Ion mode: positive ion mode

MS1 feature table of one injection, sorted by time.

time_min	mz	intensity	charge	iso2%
17.41	423.360	9.0e1	-	-
17.41	830.641	6.7e1	-	-
17.41	406.331	6.2e1	-	-
17.41	458.368	5.2e1	-	-
17.42	627.531	1.3e2	-	-
17.42	483.450	1.2e2	-	-
17.42	474.390	1.0e2	-	-
17.42	611.518	1.0e2	-	-
17.42	696.612	1.0e2	-	-
17.42	417.310	1.0e2	-	-
17.42	379.308	9.9e1	-	-
17.42	675.647	9.8e1	-	-
17.42	638.538	8.0e1	-	-
17.42	595.481	7.6e1	-	-
17.42	788.615	6.3e1	-	-
17.42	442.437	6.1e1	-	-
17.42	368.319	6.0e1	-	-
17.43	545.472	1.5e2	-	-
17.43	777.559	1.4e2	-	-
17.43	654.593	1.3e2	-	-
17.43	366.321	1.2e2	-	-
17.43	500.408	9.3e1	-	-
17.44	531.448	1.6e2	-	-
17.44	481.448	1.5e2	-	-
17.44	512.412	1.4e2	-	-
17.44	692.681	1.1e2	-	-
17.44	569.581	1.1e2	-	-
17.44	746.569	1.0e2	-	-
17.44	460.375	9.6e1	-	-
17.44	444.351	7.2e1	-	-
17.44	352.307	5.2e1	-	-
17.44	610.185	5.1e1	-	-
17.45	585.497	1.5e2	-	-
17.45	690.671	1.4e2	1	-
17.45	515.425	1.3e2	-	-
17.45	657.571	1.3e2	-	-
17.45	716.675	1.1e2	-	-
17.45	409.349	1.0e2	-	-
17.45	583.599	8.9e1	-	-
17.45	677.669	8.2e1	-	-
17.45	741.634	7.9e1	-	-
17.45	432.355	7.2e1	-	-
17.45	368.313	5.7e1	-	-
17.45	649.631	1.5e2	-	-
17.45	729.585	1.5e2	-	-
17.45	686.640	1.4e2	-	-
17.45	647.609	1.3e2	-	-
17.45	655.568	1.1e2	-	-
17.45	793.547	1.0e2	-	-
17.45	667.565	1.0e2	-	-
17.45	744.588	8.6e1	-	-
17.45	790.592	7.8e1	-	-
17.45	727.634	7.3e1	-	-
17.45	703.674	6.5e1	-	-
17.45	730.708	5.8e1	-	-
17.46	664.664	1.5e2	-	-
17.46	678.676	1.4e2	-	-
17.46	726.618	1.3e2	-	-
17.46	733.551	1.1e2	-	-
17.46	429.316	9.8e1	-	-
17.46	625.523	9.4e1	-	-
17.46	541.547	8.9e1	-	-
17.46	446.356	8.6e1	-	-
17.46	499.499	5.4e1	-	-
17.47	689.525	1.2e2	-	-
17.47	448.382	1.0e2	-	-
17.47	703.536	9.1e1	-	-
17.47	697.576	8.6e1	-	-
17.47	513.513	7.8e1	-	-
17.47	539.430	7.7e1	-	-
17.47	739.619	7.6e1	-	-
17.47	718.712	7.3e1	-	-
17.47	398.366	7.2e1	-	-
17.47	619.439	5.4e1	-	-
17.48	411.362	7.7e1	-	-
17.48	653.660	7.3e1	-	-
17.48	672.522	7.1e1	-	-
17.49	495.461	1.6e2	-	-
17.49	654.577	1.6e2	-	-
17.49	611.623	1.0e2	-	-
17.49	273.171	1.0e2	-	-
17.49	483.378	8.7e1	-	-
17.49	675.533	8.7e1	-	-
17.49	528.546	6.6e1	-	-
17.49	918.696	5.6e1	-	-
17.50	483.457	1.2e2	-	-
17.50	500.419	1.0e2	-	-
17.50	745.583	8.1e1	-	-
17.50	833.236	5.6e1	-	-
17.50	599.514	1.4e2	-	-
17.50	568.475	1.1e2	-	-
17.50	391.295	1.0e2	-	-
17.50	393.320	1.0e2	-	-
17.50	456.439	8.9e1	-	-
17.50	433.345	8.2e1	-	-
17.50	697.586	7.8e1	-	-
17.50	514.526	7.6e1	-	-
17.50	617.463	7.3e1	-	-
17.50	647.496	6.8e1	-	-
17.50	703.688	5.4e1	-	-
